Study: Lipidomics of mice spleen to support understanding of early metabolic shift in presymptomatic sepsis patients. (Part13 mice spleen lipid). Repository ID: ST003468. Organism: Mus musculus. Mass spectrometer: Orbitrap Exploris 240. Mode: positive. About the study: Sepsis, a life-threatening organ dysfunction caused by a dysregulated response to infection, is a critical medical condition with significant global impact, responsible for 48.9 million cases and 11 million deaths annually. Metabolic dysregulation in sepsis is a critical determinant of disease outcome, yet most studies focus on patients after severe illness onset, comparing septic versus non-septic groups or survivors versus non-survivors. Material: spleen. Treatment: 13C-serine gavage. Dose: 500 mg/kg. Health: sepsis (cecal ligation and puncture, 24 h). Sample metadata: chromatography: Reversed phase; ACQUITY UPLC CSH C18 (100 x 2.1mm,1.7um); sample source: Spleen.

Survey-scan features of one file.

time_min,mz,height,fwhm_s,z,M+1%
6.33,723.143,3.0e6,7,1,71
6.36,782.569,3.2e7,7,1,51
6.36,698.499,5.9e6,6,1,47
6.36,836.199,4.1e6,7,1,72
6.38,754.562,6.5e6,6,1,53
6.49,626.216,2.9e6,10,1,55
6.53,733.243,6.6e6,7,-,-
6.56,702.214,1.0e8,7,1,65
6.56,595.137,1.9e7,7,1,54
6.56,707.169,8.8e6,7,1,64
6.56,723.143,8.3e6,7,1,64
6.56,744.260,8.1e6,8,1,66
6.56,685.187,5.0e6,6,1,69
6.57,667.177,9.6e6,7,1,59
6.58,730.245,2.8e7,8,1,70
6.58,734.242,2.8e6,8,1,39
6.61,759.588,8.8e6,5,1,44
6.61,764.520,6.3e6,10,1,49
6.61,742.562,2.5e6,5,1,44
6.62,832.585,8.2e6,12,1,51
6.62,570.547,3.9e6,5,1,37
6.63,756.554,1.0e7,7,1,48
6.63,882.601,6.6e6,7,1,55
6.63,816.590,3.9e6,7,1,59
6.63,794.570,2.8e6,8,1,45
6.65,744.554,1.4e7,7,1,46
6.65,790.537,3.4e6,6,1,49
6.66,369.352,4.2e6,11,1,28
6.68,371.265,3.2e6,3,2,34
6.68,762.507,3.1e6,6,1,42
6.69,766.574,5.0e6,6,1,52
6.72,703.575,2.8e8,7,1,46
6.74,202.078,3.3e6,18,1,11
6.76,725.557,9.4e6,7,1,42
6.76,928.591,2.8e6,5,1,51
6.80,828.551,5.2e6,7,1,58
6.81,806.569,1.0e8,14,1,52
6.89,706.538,2.7e7,9,1,44
7.01,738.647,6.6e6,9,1,49
7.06,832.585,1.5e7,9,1,56
7.06,836.544,1.0e7,8,1,56
7.09,792.590,6.0e6,9,1,51
7.10,858.601,5.0e6,9,1,59
7.18,744.260,9.8e7,6,1,69
7.19,772.292,4.1e6,6,1,63
7.23,536.165,1.1e7,7,1,51
7.26,754.536,2.7e6,17,1,42
7.27,904.591,3.3e7,7,1,56
7.27,887.564,7.2e6,7,1,50
7.30,627.535,4.5e6,7,1,41
7.33,732.554,6.7e7,18,1,47
7.33,202.078,7.1e6,9,1,11
7.33,858.600,6.2e6,8,1,48
7.34,782.569,7.6e8,7,1,50
7.34,764.522,3.0e7,7,1,52
7.35,804.551,2.7e7,9,1,47
7.35,820.525,6.9e6,9,1,53
7.39,768.590,2.5e6,8,1,55
7.41,834.601,6.1e6,13,-,-
7.42,748.527,4.4e6,8,1,50
7.51,880.262,7.7e6,6,1,77
7.51,894.277,3.0e6,6,1,88
7.53,760.201,2.0e7,7,1,67
7.53,705.591,9.2e6,8,1,45
7.53,908.293,4.6e6,6,1,83
7.54,852.230,2.0e7,6,1,78
7.54,817.193,2.4e6,7,-,-
7.55,790.537,1.5e7,8,1,51
7.55,536.504,2.4e6,6,1,34
7.56,808.585,1.5e8,8,1,52
7.56,830.567,5.5e6,8,1,54
7.56,722.554,3.0e6,8,1,51
7.57,812.544,1.8e7,8,1,53
7.59,700.573,4.1e6,7,1,54
7.62,202.078,6.5e6,11,1,11
7.63,758.569,6.3e8,8,1,48
7.63,780.551,2.3e7,9,1,46
7.63,790.575,7.4e6,7,1,53
7.63,796.525,5.7e6,9,1,49
7.66,838.559,3.7e6,8,1,62
7.67,669.155,2.8e6,7,1,56
7.68,776.232,2.7e7,7,1,67
7.68,741.195,1.5e7,7,1,66
7.68,804.264,7.6e6,7,-,-
7.68,818.278,2.5e6,8,1,77
7.69,805.265,6.3e6,7,-,-
7.69,806.263,5.2e6,7,1,43
7.84,700.234,3.1e7,7,1,67
7.85,728.266,2.4e6,7,1,67
7.86,788.544,5.6e6,9,1,52
7.87,806.567,7.0e6,8,1,49
7.88,784.585,1.2e8,9,1,51
7.88,834.600,2.0e7,8,1,53
7.90,740.522,2.8e7,8,1,48
7.95,720.554,1.3e7,10,1,45
8.04,952.301,3.3e7,8,1,91
8.04,792.591,8.9e6,10,1,54
8.06,924.270,5.9e8,8,1,87
8.06,980.333,1.8e7,8,1,92
8.06,945.199,4.1e6,9,1,94
8.06,889.231,3.2e6,7,1,89
8.06,359.028,2.6e6,8,1,27
8.07,966.317,7.7e6,9,1,97
8.07,851.252,7.2e6,8,1,73
8.07,355.070,3.2e6,7,1,25
8.08,202.078,6.7e6,10,1,14
8.08,743.174,3.0e6,8,-,-
8.09,850.251,7.6e6,9,-,-
8.09,957.298,3.4e6,9,-,-
8.09,744.175,2.4e6,9,1,70
8.13,766.538,1.7e7,10,1,53
8.18,753.613,7.4e7,8,1,45
8.18,852.230,1.7e7,8,1,80
8.18,908.293,8.2e6,10,1,83
8.18,894.278,4.3e6,8,1,83
8.18,857.185,3.6e6,8,1,76
8.18,817.192,2.9e6,8,1,60
8.18,873.160,2.7e6,8,1,84
8.19,880.262,1.4e7,6,1,80
8.19,752.607,5.1e6,8,-,-
8.19,775.595,2.5e6,9,1,42
8.20,818.606,1.3e7,10,1,53
8.21,810.600,1.5e7,10,1,51
8.23,716.523,8.4e6,9,1,49
8.24,784.585,3.7e7,12,1,50
8.24,746.570,5.6e6,11,1,46
8.25,766.575,2.2e7,9,1,50
8.29,776.232,3.3e6,9,1,77
8.31,748.528,3.4e7,9,1,48
8.49,742.538,4.6e6,10,1,50
8.49,796.585,3.8e6,10,1,51
8.52,718.575,2.8e6,27,1,45
8.55,774.543,5.9e6,13,1,50
8.69,768.590,3.0e7,10,1,49
8.84,772.585,3.1e6,13,1,51
8.89,794.606,4.8e7,12,1,51
8.95,816.588,2.4e6,11,1,49
8.98,886.632,2.5e6,8,1,58
8.99,724.528,7.1e7,9,1,45
8.99,810.601,3.6e7,10,1,54
8.99,832.584,2.4e6,9,1,56
9.00,746.509,3.3e6,10,1,45
9.04,731.606,1.8e7,10,1,47
9.06,856.583,2.9e6,9,1,58
9.07,744.590,2.3e7,12,1,47
9.08,834.601,4.7e7,10,1,54
9.13,754.541,2.6e6,9,1,51
9.15,860.615,2.6e6,10,1,62
9.16,750.543,2.5e7,12,1,51
9.16,1468.132,8.4e6,7,1,84
9.16,202.078,4.8e6,12,1,13
9.17,734.569,7.7e8,9,1,45
9.17,756.551,3.6e7,10,1,44
9.17,772.525,8.3e6,10,1,47
9.21,840.575,5.6e6,8,1,54
9.21,820.620,3.8e6,12,1,59
9.22,770.605,1.2e7,12,1,51
9.22,837.617,4.2e6,18,1,31
9.45,700.528,3.2e6,9,-,-
9.46,798.541,4.0e6,10,1,53
9.47,760.585,3.3e8,13,1,48
9.47,782.567,1.7e7,12,1,49
9.53,846.311,2.9e6,9,1,76
9.54,818.279,6.9e7,9,1,76
9.54,926.251,3.0e6,10,1,79
9.57,610.184,1.4e7,9,1,55
9.69,520.509,1.0e7,9,1,39
9.69,611.609,4.0e6,8,1,48
9.70,538.519,1.6e7,9,1,41
9.71,560.501,8.8e6,9,1,39
9.71,768.554,4.5e6,10,1,54
9.71,790.560,4.5e6,10,1,48
9.71,576.475,2.8e6,9,1,39
9.77,792.554,3.9e7,9,1,52
9.78,810.600,2.6e8,9,1,53
9.78,832.582,1.3e7,8,1,51
9.78,770.606,2.9e6,10,1,53
9.79,786.601,7.5e7,11,1,50
9.79,848.556,3.1e6,8,1,52
9.80,808.583,3.4e6,11,1,56
9.84,834.220,7.9e6,9,1,84
9.84,922.218,7.6e6,7,1,85
9.86,894.186,3.0e7,9,1,84
9.86,836.616,1.5e7,11,1,55
9.86,936.233,3.0e6,9,1,85
10.17,1012.268,3.3e6,9,1,86
10.18,786.601,1.1e8,10,1,49
10.18,984.237,6.1e6,10,1,95
10.18,808.583,4.2e6,9,1,45
10.22,718.538,3.7e6,14,-,-
10.26,812.616,8.4e6,17,1,52
10.31,1044.204,5.1e6,11,1,101
10.42,774.253,2.0e7,9,1,74
10.44,862.251,7.4e6,9,1,81
10.45,855.149,2.4e6,10,1,81
10.48,834.220,6.0e7,9,1,77
10.48,876.266,2.5e6,10,1,86
10.49,817.193,5.3e6,9,1,79
10.50,718.575,5.4e6,10,1,50
10.51,1026.320,1.3e7,12,1,94
10.51,1040.332,4.5e6,11,1,93
10.51,790.535,3.8e6,12,-,-
10.51,1021.216,3.0e6,10,1,58
10.51,1019.217,2.6e6,10,1,89
10.52,1055.352,1.2e7,9,1,84
10.52,1054.352,1.1e7,10,-,-
10.53,998.289,3.4e8,10,1,94
10.53,768.554,9.0e7,10,1,50
10.54,1042.337,3.7e6,10,1,66
10.55,1028.319,1.1e7,12,1,66
10.55,202.078,7.1e6,12,-,-
10.56,706.496,4.9e6,8,1,59
10.56,748.585,3.7e6,12,-,-
10.57,736.543,1.9e8,10,1,52
10.57,750.558,5.8e6,10,1,57
10.58,663.454,8.0e7,10,1,47
10.58,680.480,5.9e7,10,1,47
10.58,722.528,2.7e7,10,1,49
10.58,685.436,1.5e7,10,1,49
10.58,701.410,1.2e7,10,1,47
10.58,764.574,9.3e6,10,1,56
10.58,1342.927,8.3e6,6,1,89
10.58,744.553,3.5e6,12,1,54
10.59,1398.989,1.4e7,8,1,98
10.60,708.512,5.2e7,11,1,46
10.60,1370.958,3.4e6,6,1,90
10.64,796.621,4.1e6,12,1,53
10.65,794.569,5.4e6,11,1,56
10.70,987.236,2.4e6,11,-,-
10.71,984.237,4.4e6,10,1,91
10.92,720.590,1.8e7,15,1,45
10.94,834.220,3.6e6,10,1,78
10.98,744.554,1.1e7,11,1,48
10.99,812.616,8.1e6,13,1,53
11.05,752.559,9.9e6,12,1,49
11.08,776.559,7.4e6,11,1,52
11.14,746.606,3.0e7,15,1,48
11.45,834.220,1.4e7,11,1,79
11.58,796.622,4.0e6,15,1,51
11.98,752.559,1.5e7,13,1,48
11.98,838.632,4.6e6,13,1,53
12.06,759.638,3.5e6,14,1,48
12.13,984.237,3.6e6,12,1,88
12.20,762.601,1.6e7,15,1,49
12.29,684.203,9.9e6,11,1,66
12.55,812.672,6.8e6,14,-,-
12.58,892.298,4.3e7,11,1,83
12.58,811.669,1.3e7,13,-,-
12.61,788.616,1.5e7,28,1,50
12.68,908.239,3.7e6,11,1,88
12.80,1040.299,2.8e6,12,1,104
12.85,796.585,5.7e6,13,1,53
13.07,984.237,1.0e7,8,1,94
13.08,1012.268,2.5e6,8,1,97
13.09,814.633,3.3e6,16,1,52
13.15,774.253,2.2e7,4,1,68
13.15,667.177,7.6e6,4,1,63
13.15,757.226,5.4e6,4,1,69
13.16,824.652,2.6e6,7,1,58
13.18,840.649,2.8e6,8,1,47
13.19,1128.370,4.3e7,4,1,100
13.19,1100.338,2.6e7,4,1,97
13.19,1115.351,1.2e7,4,1,83
13.19,1038.270,3.5e6,4,1,92
13.19,355.070,2.6e6,4,1,32
13.19,299.062,2.6e6,4,-,-
13.20,1072.308,6.7e8,4,1,103
13.20,202.078,1.4e7,4,1,13
13.20,1114.350,1.0e7,4,-,-
13.20,1073.156,5.7e6,3,1,83
13.20,1073.186,4.0e6,4,-,-
13.20,1093.236,3.4e6,4,1,96
13.20,203.086,2.9e6,4,-,-
13.20,359.028,2.8e6,4,1,27
13.20,1099.320,2.5e6,4,-,-
13.21,1113.335,3.0e6,5,-,-
13.21,1136.252,2.9e6,4,1,50
13.21,1027.285,2.4e6,3,1,89
13.22,984.237,2.0e7,5,1,89
13.22,1040.299,1.4e7,4,1,97
13.22,746.569,1.3e7,5,1,45
13.22,1012.268,5.7e6,3,1,93
13.22,1105.336,4.5e6,5,-,-
13.22,967.210,3.6e6,4,1,98
13.23,848.272,4.0e7,3,1,81
13.29,774.253,3.1e6,4,1,76
13.31,813.684,3.2e6,5,1,53
13.32,536.613,5.6e6,4,1,43
13.32,830.650,3.0e6,3,1,61
13.33,808.666,3.5e6,3,1,54
13.38,908.239,3.7e6,3,1,89
13.39,1044.204,9.6e6,5,1,99
13.39,1100.267,6.7e6,6,1,110
13.40,748.621,7.1e6,5,1,50
13.40,1136.253,5.9e6,6,1,67
13.40,1192.316,2.8e6,6,-,-
13.40,1190.316,2.7e6,5,-,-
13.40,1072.234,2.4e6,5,-,-
13.41,780.590,9.6e6,5,1,51
13.41,1073.234,2.6e6,5,1,97
13.42,744.206,4.7e6,3,1,76
13.44,924.270,3.4e6,3,1,92
13.50,984.237,3.4e7,4,1,97
13.50,1040.299,1.1e7,4,1,104
13.50,1012.267,6.6e6,4,1,90
13.50,1026.283,4.9e6,4,1,95
13.50,786.307,4.8e6,3,1,73
13.50,991.187,3.1e6,4,1,69
13.50,990.183,3.1e6,4,-,-
13.50,1006.167,2.9e6,4,1,94
13.50,989.190,2.9e6,4,-,-
13.50,1005.166,2.8e6,4,-,-
13.53,824.653,2.6e6,6,1,53
13.54,924.270,2.5e7,4,1,87
13.54,952.301,3.3e6,4,1,82
13.58,966.317,1.5e8,3,1,90
13.58,984.238,2.8e7,3,1,90
13.58,987.236,1.4e7,4,1,53
13.58,1022.379,6.6e6,3,1,97
13.58,1014.264,4.6e6,3,1,62
13.58,995.349,4.0e6,3,1,87
13.58,994.348,3.6e6,3,-,-
13.58,730.575,2.8e6,5,1,49
13.59,982.258,9.5e6,3,-,-
13.59,983.258,9.4e6,4,-,-
13.59,1039.321,2.4e6,3,-,-
13.61,203.086,2.9e6,4,-,-
13.62,1146.326,5.8e8,4,1,110
13.62,813.684,1.7e8,4,1,53
13.62,1202.389,4.6e7,4,1,109
13.62,835.666,2.3e7,4,1,51
13.62,1175.357,1.6e7,5,1,81
13.62,1174.357,1.4e7,5,-,-
13.62,202.078,1.3e7,5,1,11
13.62,1188.368,8.9e6,4,1,110
13.62,780.590,7.0e6,5,1,43
13.62,1147.159,4.4e6,3,1,87
13.62,1147.494,4.3e6,3,1,97
13.62,851.638,3.8e6,4,1,47
13.62,1168.257,3.6e6,3,1,96
13.62,1147.461,3.4e6,3,1,81
13.62,359.029,2.8e6,4,1,26
13.62,1112.290,2.5e6,2,1,90
13.63,1252.282,2.5e6,13,1,54
13.64,787.669,3.9e7,5,1,55
13.64,816.648,7.6e6,5,1,49
13.64,809.651,6.7e6,4,1,51
13.65,924.270,1.1e7,4,1,87
13.65,790.632,5.1e6,5,1,48
13.65,952.301,2.7e6,2,1,96
13.66,758.222,2.5e7,4,1,73
13.66,1134.254,7.4e6,5,1,107
13.66,607.470,6.3e6,3,1,41
13.66,1190.310,4.9e6,4,1,115
13.66,814.285,3.6e6,3,1,74
13.67,591.496,1.9e7,4,1,37
13.67,1160.002,9.5e6,3,1,76
13.67,586.541,5.5e6,3,1,40
13.67,551.503,4.8e6,4,1,44
13.67,663.454,3.6e6,60,1,48
13.67,680.480,2.4e6,59,-,-
13.68,684.239,4.0e6,4,1,69
13.70,742.281,3.7e6,3,1,69
13.74,667.528,5.3e6,3,1,47
13.74,683.502,2.9e6,3,1,44
13.74,892.679,2.5e6,5,1,58
13.75,922.291,3.1e7,3,1,88
13.75,662.572,6.4e6,3,1,47
13.75,1352.206,3.5e6,3,1,119
13.75,1297.144,3.2e6,3,1,110
13.75,1296.144,2.4e6,4,-,-
13.76,952.301,3.4e6,5,1,81
13.77,925.272,2.3e7,3,1,88
13.77,980.333,3.9e6,4,1,89
13.77,693.565,2.6e6,4,1,46
13.84,594.582,2.8e6,4,1,50
13.85,810.682,2.0e7,3,1,60
13.85,832.664,1.4e7,3,1,59
13.85,1176.210,1.4e7,5,1,116
13.85,1236.177,1.3e7,4,1,116
13.85,1292.239,8.6e6,4,1,126
13.85,1232.273,8.1e6,5,1,113
13.85,1074.287,6.5e6,3,1,97
13.85,1086.160,3.5e6,3,1,98
13.85,1264.206,3.1e6,3,1,94
13.85,1278.222,2.5e6,3,1,118
13.86,815.700,6.3e6,5,1,53
13.87,784.666,6.3e6,4,1,57
13.88,1026.193,2.7e7,3,1,100
13.88,806.648,4.7e6,4,1,56
13.88,1083.257,2.8e6,3,1,95
13.88,1082.255,2.5e6,3,-,-
13.89,708.512,2.6e6,18,1,48
13.90,719.702,6.9e6,3,1,52
13.90,628.603,5.8e6,3,1,51
13.90,684.569,2.6e6,3,1,45
13.91,646.613,2.3e7,3,1,51
13.91,668.595,1.3e7,4,1,50
13.94,1220.345,4.3e8,3,1,118
13.94,1276.408,3.8e7,3,1,126
